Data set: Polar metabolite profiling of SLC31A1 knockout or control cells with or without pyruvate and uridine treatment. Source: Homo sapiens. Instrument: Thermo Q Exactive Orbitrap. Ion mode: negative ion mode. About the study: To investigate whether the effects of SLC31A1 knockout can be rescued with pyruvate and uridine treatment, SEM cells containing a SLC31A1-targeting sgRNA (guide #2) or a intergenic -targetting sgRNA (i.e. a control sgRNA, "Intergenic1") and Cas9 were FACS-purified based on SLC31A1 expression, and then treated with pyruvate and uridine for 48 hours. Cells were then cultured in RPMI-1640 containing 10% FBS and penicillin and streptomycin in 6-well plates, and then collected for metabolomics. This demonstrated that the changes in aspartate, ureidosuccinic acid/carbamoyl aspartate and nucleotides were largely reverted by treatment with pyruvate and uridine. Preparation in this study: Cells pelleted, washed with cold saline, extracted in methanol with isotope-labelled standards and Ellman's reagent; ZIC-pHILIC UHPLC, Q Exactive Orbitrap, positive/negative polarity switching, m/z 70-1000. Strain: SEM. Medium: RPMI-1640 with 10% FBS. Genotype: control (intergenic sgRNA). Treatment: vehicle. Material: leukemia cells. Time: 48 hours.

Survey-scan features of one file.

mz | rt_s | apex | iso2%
448.079 | 550 | 1.7e5 | -
499.095 | 550 | 1.4e5 | -
231.063 | 550 | 1.3e5 | -
677.142 | 550 | 1.1e5 | -
395.064 | 551 | 3.2e5 | -
141.020 | 551 | 3.2e5 | -
72.993 | 551 | 3.0e5 | -
331.032 | 551 | 2.8e5 | -
125.007 | 551 | 2.8e5 | -
153.019 | 551 | 2.5e5 | -
165.067 | 551 | 2.2e5 | -
317.033 | 551 | 2.0e5 | -
360.027 | 551 | 1.3e5 | -
432.976 | 551 | 1.1e5 | -
390.997 | 551 | 1.1e5 | -
310.022 | 551 | 1.1e5 | -
383.067 | 551 | 9.8e4 | -
488.073 | 551 | 8.7e4 | -
304.040 | 551 | 8.7e4 | -
337.042 | 552 | 4.8e5 | -
221.031 | 552 | 5.6e5 | -
213.982 | 552 | 4.3e5 | -
254.991 | 552 | 3.5e5 | -
259.046 | 552 | 3.4e5 | -
405.068 | 552 | 3.2e5 | -
361.023 | 552 | 3.0e5 | -
189.004 | 552 | 2.2e5 | -
408.060 | 552 | 2.1e5 | -
93.035 | 552 | 2.1e5 | -
505.063 | 552 | 2.0e5 | -
468.100 | 552 | 1.9e5 | -
433.062 | 552 | 1.6e5 | -
427.074 | 552 | 1.4e5 | -
469.083 | 552 | 1.3e5 | -
233.067 | 552 | 1.3e5 | -
293.071 | 552 | 1.2e5 | -
521.058 | 552 | 1.2e5 | -
551.068 | 552 | 1.2e5 | -
424.083 | 552 | 1.1e5 | -
310.050 | 552 | 1.1e5 | -
288.044 | 552 | 1.0e5 | -
338.075 | 552 | 9.3e4 | -
348.046 | 552 | 9.1e4 | -
112.988 | 554 | 1.5e6 | -
175.011 | 554 | 8.1e5 | -
161.009 | 554 | 6.2e5 | -
217.036 | 554 | 3.3e5 | -
187.025 | 554 | 3.2e5 | -
177.004 | 554 | 2.1e5 | -
319.080 | 554 | 1.6e5 | -
281.052 | 554 | 1.5e5 | -
232.046 | 554 | 1.2e5 | -
277.144 | 554 | 1.1e5 | -
408.116 | 554 | 1.0e5 | -
682.133 | 554 | 1.0e5 | -
291.009 | 554 | 9.7e4 | -
263.089 | 554 | 9.0e4 | -
421.100 | 554 | 8.0e4 | -
176.019 | 555 | 3.3e5 | -
349.042 | 555 | 3.0e5 | -
170.010 | 555 | 2.8e5 | -
123.009 | 555 | 2.2e5 | -
278.999 | 555 | 2.1e5 | -
363.094 | 555 | 2.1e5 | -
229.987 | 555 | 1.8e5 | -
117.008 | 555 | 1.5e5 | -
126.020 | 555 | 1.5e5 | -
130.999 | 555 | 1.2e5 | -
238.979 | 555 | 1.0e5 | -
319.067 | 555 | 1.0e5 | -
537.110 | 555 | 1.0e5 | -
261.025 | 555 | 9.5e4 | -
538.081 | 555 | 8.6e4 | -
248.974 | 557 | 2.5e5 | -
199.025 | 557 | 2.3e5 | -
113.036 | 557 | 1.2e5 | -
515.089 | 557 | 1.2e5 | -
355.052 | 557 | 1.2e5 | -
411.079 | 557 | 1.1e5 | -
242.176 | 557 | 1.0e5 | -
134.048 | 557 | 1.0e5 | -
296.071 | 557 | 8.8e4 | -
519.100 | 557 | 8.4e4 | -
459.060 | 557 | 7.6e4 | -
519.060 | 557 | 7.1e4 | -
497.078 | 557 | 7.0e4 | -
139.004 | 558 | 3.8e5 | -
251.041 | 558 | 3.6e5 | -
309.047 | 558 | 2.6e5 | -
411.105 | 558 | 2.0e5 | -
116.035 | 558 | 1.9e5 | -
481.084 | 558 | 1.3e5 | -
226.036 | 558 | 1.1e5 | -
365.074 | 558 | 1.1e5 | -
313.078 | 558 | 9.3e4 | -
236.998 | 558 | 9.2e4 | -
284.268 | 558 | 9.0e4 | -
255.062 | 558 | 8.7e4 | -
362.110 | 558 | 7.8e4 | -
80.965 | 560 | 1.2e6 | -
71.014 | 560 | 9.6e5 | -
426.955 | 560 | 8.7e5 | -
74.025 | 560 | 8.3e5 | -
363.057 | 560 | 4.1e5 | -
86.001 | 560 | 3.4e5 | -
377.073 | 560 | 2.7e5 | -
265.020 | 560 | 2.3e5 | -
227.961 | 560 | 2.2e5 | -
273.025 | 560 | 2.1e5 | -
142.015 | 560 | 2.0e5 | -
183.030 | 560 | 1.8e5 | -
451.091 | 560 | 1.8e5 | -
256.236 | 560 | 1.3e5 | -
325.067 | 560 | 1.1e5 | -
380.093 | 560 | 1.1e5 | -
593.120 | 560 | 9.0e4 | -
382.965 | 560 | 8.8e4 | -
338.046 | 560 | 7.9e4 | -
175.003 | 561 | 3.3e5 | -
229.036 | 561 | 2.3e5 | -
289.057 | 561 | 1.7e5 | -
102.020 | 561 | 1.5e5 | -
394.052 | 561 | 1.4e5 | -
353.056 | 561 | 1.2e5 | -
428.952 | 561 | 1.1e5 | -
410.028 | 561 | 9.7e4 | -
237.062 | 561 | 8.7e4 | -
294.084 | 561 | 8.4e4 | -
362.025 | 561 | 8.1e4 | -
503.104 | 561 | 7.6e4 | -
397.099 | 561 | 7.4e4 | -
254.078 | 561 | 7.4e4 | -
290.990 | 561 | 7.2e4 | -
452.105 | 561 | 7.1e4 | -
317.052 | 561 | 7.0e4 | -
279.072 | 563 | 1.3e5 | -
257.981 | 563 | 8.8e5 | -
152.060 | 563 | 8.6e5 | -
104.035 | 563 | 7.6e5 | -
76.970 | 563 | 6.4e5 | -
168.028 | 563 | 5.3e5 | -
175.042 | 563 | 4.2e5 | -
344.061 | 563 | 3.9e5 | -
208.986 | 563 | 2.9e5 | -
571.000 | 563 | 2.2e5 | -
86.025 | 563 | 1.7e5 | -
229.959 | 563 | 1.3e5 | -
185.009 | 563 | 1.3e5 | -
262.057 | 563 | 1.3e5 | -
536.030 | 563 | 1.2e5 | -
315.082 | 563 | 1.1e5 | -
407.044 | 563 | 1.0e5 | -
321.002 | 563 | 9.5e4 | -
402.105 | 563 | 7.9e4 | -
384.079 | 563 | 7.4e4 | -
253.057 | 563 | 7.3e4 | -
426.957 | 564 | 7.2e5 | -
102.056 | 564 | 1.2e6 | -
390.081 | 564 | 3.2e5 | -
336.066 | 564 | 2.9e5 | -
147.043 | 564 | 2.6e5 | -
201.982 | 564 | 2.2e5 | -
160.025 | 564 | 1.8e5 | -
177.004 | 564 | 1.4e5 | -
327.048 | 564 | 1.2e5 | -
322.078 | 564 | 1.2e5 | -
293.176 | 564 | 1.0e5 | -
124.040 | 564 | 1.0e5 | -
319.067 | 564 | 8.0e4 | -
315.036 | 564 | 7.2e4 | -
261.073 | 566 | 1.7e5 | -
350.074 | 566 | 1.4e5 | -
218.031 | 566 | 8.5e5 | -
321.083 | 566 | 2.4e5 | -
151.994 | 566 | 2.0e5 | -
427.959 | 566 | 1.9e5 | -
108.043 | 566 | 1.4e5 | -
183.971 | 566 | 1.4e5 | -
223.046 | 566 | 1.3e5 | -
402.049 | 566 | 8.8e4 | -
303.054 | 566 | 8.7e4 | -
273.073 | 566 | 8.7e4 | -
255.015 | 566 | 8.4e4 | -
426.097 | 566 | 8.2e4 | -
450.094 | 566 | 7.8e4 | -
130.051 | 567 | 4.8e5 | -
114.020 | 567 | 2.6e5 | -
279.061 | 567 | 2.2e5 | -
171.030 | 567 | 1.9e5 | -
143.108 | 567 | 1.8e5 | -
153.990 | 567 | 1.6e5 | -
185.969 | 567 | 1.5e5 | -
367.090 | 567 | 1.1e5 | -
243.051 | 567 | 8.7e4 | -
534.123 | 568 | 7.6e5 | 5
329.113 | 569 | 2.3e5 | -
381.105 | 569 | 1.8e5 | -
129.030 | 569 | 1.2e5 | -
112.040 | 569 | 1.0e5 | -
162.020 | 569 | 8.3e4 | -
